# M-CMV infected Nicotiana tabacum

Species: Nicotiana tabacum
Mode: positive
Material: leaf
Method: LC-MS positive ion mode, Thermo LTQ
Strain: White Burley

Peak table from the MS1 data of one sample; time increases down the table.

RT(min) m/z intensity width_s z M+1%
4.64 490.2 5.7e5 2 1 26
4.64 495.3 1.6e5 2 1 19
4.65 390.2 8.3e4 3 - -
4.65 389.2 6.7e4 2 - -
4.66 502.1 1.4e5 2 1 34
4.66 507.5 1.0e5 2 1 33
4.66 95.5 9.5e4 3 - -
4.67 331.1 2.1e5 2 - -
4.67 314.3 2.1e5 2 - -
4.67 332.1 1.2e5 2 - -
4.67 315.3 1.2e5 2 1 35
4.67 336.4 1.0e5 2 - -
4.67 268.3 8.7e4 2 - -
4.73 436.2 2.8e5 2 1 25
4.73 95.9 2.5e5 2 - -
4.73 441.4 1.2e5 4 - -
4.74 234.1 6.5e4 2 - -
4.75 507.5 2.0e5 2 1 29
4.75 502.2 1.9e5 2 1 26
4.76 96.7 1.4e6 164 - -
4.77 805.4 2.8e5 2 1 45
4.77 827.5 7.4e4 3 1 59
4.77 216.1 7.3e4 2 - -
4.77 274.4 2.1e6 2 1 19
4.78 318.4 9.3e5 2 1 20
4.79 362.5 1.7e5 2 1 26
4.79 95.6 1.3e5 7 - -
4.80 288.4 1.0e5 5 - -
4.82 230.3 3.0e5 2 1 18
4.82 213.1 6.6e4 2 - -
4.83 346.1 1.7e6 2 1 18
4.83 351.3 6.5e5 2 1 19
4.83 158.2 1.4e5 2 - -
4.83 274.3 1.1e5 2 - -
4.83 293.3 6.2e4 2 1 27
4.83 96.0 3.1e5 5 - -
4.83 310.3 7.3e4 2 - -
4.85 244.2 5.3e5 2 1 25
4.85 266.2 1.5e5 2 1 26
4.85 240.2 7.3e4 2 1 24
4.85 186.2 6.0e5 2 1 14
4.85 288.5 3.9e5 2 1 20
4.87 450.2 2.8e5 3 1 26
4.88 228.3 3.8e5 2 1 16
4.88 282.3 1.9e5 3 1 22
4.88 455.4 1.8e5 3 - -
4.89 244.3 8.4e4 2 - -
4.91 288.4 1.0e6 2 1 20
4.92 287.3 1.6e5 2 - -
4.92 345.3 1.5e5 2 - -
4.92 340.1 9.0e4 2 - -
4.92 93.0 7.0e4 148 - -
4.93 244.3 1.6e5 2 1 22
4.94 393.4 2.0e5 3 1 27
4.94 291.3 1.1e5 2 1 22
4.95 348.2 1.1e6 2 1 20
4.95 353.4 4.2e5 2 1 25
4.95 404.2 4.1e5 2 1 29
4.95 683.1 7.8e4 2 1 49
4.96 409.4 7.6e4 2 1 34
4.96 225.3 2.0e5 2 1 17
4.96 277.3 1.3e5 2 - -
4.96 371.3 8.5e4 2 - -
4.97 302.5 8.5e5 2 1 22
4.97 346.5 4.2e5 2 1 22
4.97 368.3 9.2e4 2 1 26
4.97 390.5 8.3e4 2 - -
4.98 258.3 1.0e5 2 1 22
4.99 507.4 6.8e4 2 1 25
4.99 502.1 6.3e4 3 1 26
5.01 183.1 7.4e4 2 - -
5.01 316.5 9.7e5 2 - -
5.02 287.3 1.1e5 3 - -
5.03 272.4 6.3e4 3 - -
5.03 318.4 2.0e5 2 1 24
5.03 356.2 1.2e5 4 - -
5.03 361.4 1.1e5 3 1 35
5.05 317.3 2.4e5 2 - -
5.05 284.5 2.4e5 2 1 19
5.05 311.2 2.0e5 2 1 24
5.05 374.6 1.6e5 2 1 23
5.05 357.3 8.2e4 2 - -
5.05 330.5 3.7e5 2 1 23
5.05 483.4 1.1e5 2 1 31
5.05 478.3 8.2e4 2 1 37
5.06 328.3 1.7e5 2 1 32
5.06 302.4 1.0e5 2 - -
5.07 333.4 1.2e5 3 - -
5.08 275.3 9.1e4 2 1 25
5.08 631.5 3.1e5 2 1 31
5.08 95.9 2.9e5 8 - -
5.08 626.2 2.8e5 2 1 28
5.11 343.4 6.9e4 2 - -
5.11 358.6 9.0e4 2 - -
5.11 715.6 6.9e4 2 1 32
5.12 332.2 3.5e5 2 1 26
5.12 337.3 2.2e5 2 - -
5.13 294.3 7.2e4 2 - -
5.13 432.2 2.8e6 2 1 26
5.13 437.4 6.4e5 2 1 26
5.13 431.6 3.0e5 2 - -
5.13 852.2 8.7e4 1 - -
5.13 415.3 8.1e4 2 1 36
5.14 248.1 1.1e5 2 - -
5.14 330.3 9.8e4 2 - -
5.14 652.3 7.7e4 2 - -
5.15 303.3 1.6e5 2 - -
5.15 343.4 1.2e5 2 - -
5.15 338.2 1.0e5 3 - -
5.15 657.5 9.2e4 3 1 37
5.15 335.3 7.2e4 2 1 27
5.15 673.4 7.2e4 2 1 35
5.15 306.3 6.9e4 2 - -
5.15 612.3 6.5e4 2 1 32
5.16 645.5 7.7e5 2 1 29
5.16 640.2 6.7e5 2 1 28
5.17 639.6 9.9e4 3 - -
5.18 328.3 6.4e4 2 - -
5.19 345.4 2.0e5 2 - -
5.19 287.3 1.4e5 2 - -
5.19 305.2 1.1e5 2 1 25
5.19 468.6 7.6e4 2 - -
5.20 591.5 1.4e5 1 1 43
5.21 687.5 2.9e5 2 1 37
5.21 244.2 9.8e4 3 1 24
5.21 682.2 8.8e4 3 - -
5.22 299.3 1.4e5 2 1 26
5.23 659.5 9.7e5 2 1 33
5.23 654.3 9.1e5 2 1 32
5.23 653.7 1.8e5 2 - -
5.24 377.5 2.0e5 2 - -
5.24 324.5 6.9e6 2 1 24
5.24 323.7 1.5e6 2 - -
5.24 346.4 1.3e6 2 1 20
5.24 345.5 3.6e5 2 - -
5.24 669.4 3.0e5 2 - -
5.24 648.4 2.4e5 2 1 16
5.24 378.1 1.5e5 3 - -
5.24 668.5 1.0e5 2 - -
5.25 296.3 1.4e5 2 - -
5.26 340.2 5.0e5 1 1 23
5.26 701.5 2.1e5 2 1 46
5.26 235.3 9.0e4 2 - -
5.26 696.3 7.6e4 2 1 40
5.27 671.6 1.1e5 2 1 32
5.27 289.3 7.2e4 2 - -
5.28 249.3 1.0e5 2 1 19
5.28 339.5 8.9e4 4 - -
5.30 360.2 4.1e5 2 1 24
5.30 365.3 1.8e5 2 1 27
5.30 338.5 1.8e5 4 - -
5.31 255.3 7.4e5 2 1 18
5.31 277.3 7.5e4 2 - -
5.32 279.1 3.4e6 3 1 15
5.32 301.3 7.4e5 3 1 16
5.32 579.0 6.4e5 3 - -
5.32 509.5 2.3e5 2 1 31
5.32 504.2 1.9e5 1 1 20
5.32 578.3 7.1e4 2 - -
5.32 573.0 6.3e4 3 - -
5.34 289.3 1.4e5 2 - -
5.34 271.3 1.3e5 2 - -
5.34 205.2 9.0e4 4 - -
5.35 554.8 1.1e5 2 - -
5.35 573.7 1.0e5 3 - -
5.36 399.4 8.7e4 1 1 24
5.39 767.4 6.5e4 2 - -
5.40 699.7 7.3e5 1 1 40
5.40 694.3 3.4e5 2 1 42
5.40 965.9 9.8e4 6 1 52
5.40 768.5 6.3e4 9 - -
5.40 295.3 1.1e5 2 - -
5.41 289.3 2.0e6 2 - -
5.41 329.4 1.1e6 2 1 21
5.41 290.3 6.9e5 2 1 20
5.41 636.2 2.7e5 2 - -
5.41 559.5 1.9e5 2 1 38
5.41 303.4 1.5e5 3 - -
5.41 634.4 9.1e4 2 - -
5.42 324.1 8.8e5 2 1 21
5.42 271.3 7.2e5 2 1 19
5.42 306.2 3.2e5 2 1 27
5.43 323.5 1.0e5 2 - -
5.43 304.1 6.1e5 2 1 21
5.43 309.3 1.0e5 2 - -
5.45 537.6 3.1e5 2 1 28
5.45 532.4 1.3e5 2 1 36
5.45 314.1 6.6e4 2 - -
5.46 937.8 8.2e5 4 1 55
5.46 297.2 3.0e5 3 1 21
5.46 932.4 2.6e5 4 1 58
5.46 319.4 1.1e5 3 1 24
5.48 316.2 1.5e5 2 - -
5.48 321.4 6.6e4 2 - -
5.48 289.3 1.3e6 2 1 18
5.48 329.4 6.8e5 2 1 24
5.48 635.3 5.6e5 1 1 43
5.48 271.3 4.5e5 2 1 24
5.48 306.1 3.5e5 2 1 29
5.49 634.7 8.1e4 2 - -
